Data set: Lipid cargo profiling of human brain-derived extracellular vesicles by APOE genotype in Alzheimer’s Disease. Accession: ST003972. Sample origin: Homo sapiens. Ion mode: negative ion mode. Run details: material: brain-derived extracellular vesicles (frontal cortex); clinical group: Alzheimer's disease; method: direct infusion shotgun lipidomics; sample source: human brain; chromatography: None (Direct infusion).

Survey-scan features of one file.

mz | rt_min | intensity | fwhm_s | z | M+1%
554.955 | 2.72 | 8.5e4 | 12 | - | -
918.667 | 2.73 | 2.3e5 | 39 | - | -
859.535 | 2.75 | 1.5e5 | 14 | - | -
851.564 | 2.75 | 8.4e4 | 10 | - | -
819.520 | 2.75 | 8.2e4 | 14 | - | -
740.012 | 2.76 | 8.0e4 | 4 | - | -
917.542 | 2.77 | 1.8e5 | 68 | - | -
711.981 | 2.77 | 1.2e5 | 10 | - | -
875.931 | 2.77 | 1.1e5 | 4 | - | -
715.004 | 2.77 | 1.0e5 | 25 | - | -
856.499 | 2.77 | 9.5e4 | 29 | - | -
557.308 | 2.77 | 9.3e4 | 10 | - | -
845.539 | 2.77 | 9.2e4 | 12 | - | -
781.538 | 2.79 | 8.0e4 | 5 | - | -
802.541 | 2.80 | 1.1e5 | 23 | - | -
756.557 | 2.81 | 9.9e4 | 54 | - | -
826.560 | 2.81 | 9.4e4 | 17 | - | -
821.858 | 2.81 | 8.3e4 | 11 | - | -
788.583 | 2.81 | 8.1e4 | 6 | - | -
800.509 | 2.82 | 9.2e4 | 30 | - | -
942.810 | 2.84 | 1.8e5 | 25 | - | -
856.536 | 2.85 | 9.6e4 | 21 | - | -
828.578 | 2.85 | 8.4e4 | 23 | - | -
559.288 | 2.88 | 8.7e4 | 13 | - | -
752.561 | 2.92 | 1.1e5 | 38 | - | -
843.632 | 2.93 | 8.7e4 | 15 | - | -
871.537 | 2.96 | 8.4e4 | 4 | - | -
813.585 | 3.02 | 8.8e4 | 19 | - | -
854.936 | 3.02 | 8.4e4 | 10 | - | -
833.649 | 3.02 | 8.3e4 | 8 | - | -
729.528 | 3.02 | 8.2e4 | 5 | - | -
676.949 | 3.03 | 8.0e4 | 9 | - | -
819.520 | 3.04 | 9.5e4 | 35 | - | -
740.013 | 3.04 | 9.1e4 | 7 | - | -
788.584 | 3.06 | 8.3e4 | 15 | - | -
830.519 | 3.06 | 8.2e4 | 14 | - | -
854.521 | 3.07 | 8.0e4 | 18 | - | -
699.479 | 3.08 | 1.0e5 | 7 | - | -
850.648 | 3.12 | 8.5e4 | 16 | - | -
859.534 | 3.14 | 1.4e5 | 21 | - | -
795.598 | 3.14 | 9.8e4 | 5 | - | -
832.515 | 3.14 | 9.3e4 | 16 | - | -
658.573 | 3.14 | 8.5e4 | 16 | - | -
798.566 | 3.18 | 9.7e4 | 8 | - | -
686.605 | 3.18 | 8.2e4 | 5 | - | -
890.686 | 3.20 | 9.7e4 | 9 | - | -
949.567 | 3.20 | 9.6e4 | 42 | - | -
908.926 | 3.20 | 8.8e4 | 6 | - | -
627.532 | 3.20 | 8.7e4 | 11 | - | -
936.844 | 3.20 | 8.5e4 | 39 | - | -
776.438 | 3.20 | 8.1e4 | 5 | - | -
792.556 | 3.21 | 1.5e5 | 30 | 1 | 66
868.535 | 3.21 | 1.0e5 | 34 | - | -
742.499 | 3.21 | 8.0e4 | 20 | - | -
860.658 | 3.22 | 8.2e4 | 3 | - | -
845.612 | 3.22 | 8.0e4 | 23 | - | -
856.536 | 3.24 | 9.0e4 | 9 | - | -
898.545 | 3.24 | 8.9e4 | 25 | - | -
562.315 | 3.27 | 9.8e4 | 54 | - | -
918.545 | 3.27 | 8.9e4 | 34 | - | -
851.565 | 3.27 | 8.4e4 | 5 | - | -
589.498 | 3.27 | 8.2e4 | 30 | - | -
965.562 | 3.27 | 8.0e4 | 6 | - | -
788.582 | 3.28 | 9.4e4 | 8 | - | -
660.555 | 3.28 | 8.2e4 | 19 | - | -
848.656 | 3.29 | 1.0e5 | 11 | - | -
752.501 | 3.29 | 1.0e5 | 12 | - | -
859.533 | 3.31 | 1.1e5 | 5 | - | -
902.937 | 3.31 | 8.6e4 | 13 | - | -
792.557 | 3.32 | 1.5e5 | 14 | 1 | 44
717.528 | 3.32 | 1.1e5 | 23 | - | -
900.527 | 3.32 | 1.1e5 | 55 | - | -
818.629 | 3.32 | 1.1e5 | 8 | - | -
868.607 | 3.32 | 1.1e5 | 28 | - | -
729.564 | 3.32 | 9.9e4 | 34 | - | -
740.013 | 3.32 | 8.6e4 | 8 | - | -
902.547 | 3.32 | 8.6e4 | 26 | - | -
653.493 | 3.32 | 8.6e4 | 13 | - | -
686.605 | 3.32 | 8.5e4 | 10 | - | -
889.581 | 3.32 | 8.5e4 | 17 | - | -
800.509 | 3.32 | 8.5e4 | 6 | - | -
890.686 | 3.32 | 8.0e4 | 5 | - | -
776.438 | 3.36 | 1.1e5 | 26 | - | -
699.981 | 3.37 | 9.9e4 | 4 | - | -
715.005 | 3.37 | 8.8e4 | 27 | - | -
850.648 | 3.38 | 9.3e4 | 9 | - | -
711.982 | 3.40 | 1.3e5 | 14 | - | -
583.288 | 3.40 | 9.1e4 | 20 | - | -
660.555 | 3.40 | 8.9e4 | 12 | - | -
904.950 | 3.40 | 8.8e4 | 13 | - | -
788.583 | 3.40 | 8.6e4 | 5 | - | -
856.499 | 3.40 | 8.2e4 | 11 | - | -
859.534 | 3.41 | 1.5e5 | 6 | - | -
624.955 | 3.41 | 1.1e5 | 22 | - | -
699.480 | 3.41 | 1.0e5 | 12 | - | -
745.523 | 3.41 | 9.3e4 | 7 | - | -
814.598 | 3.41 | 8.1e4 | 3 | - | -
725.477 | 3.44 | 1.1e5 | 10 | - | -
909.645 | 3.44 | 9.5e4 | 3 | - | -
558.956 | 3.44 | 9.4e4 | 8 | - | -
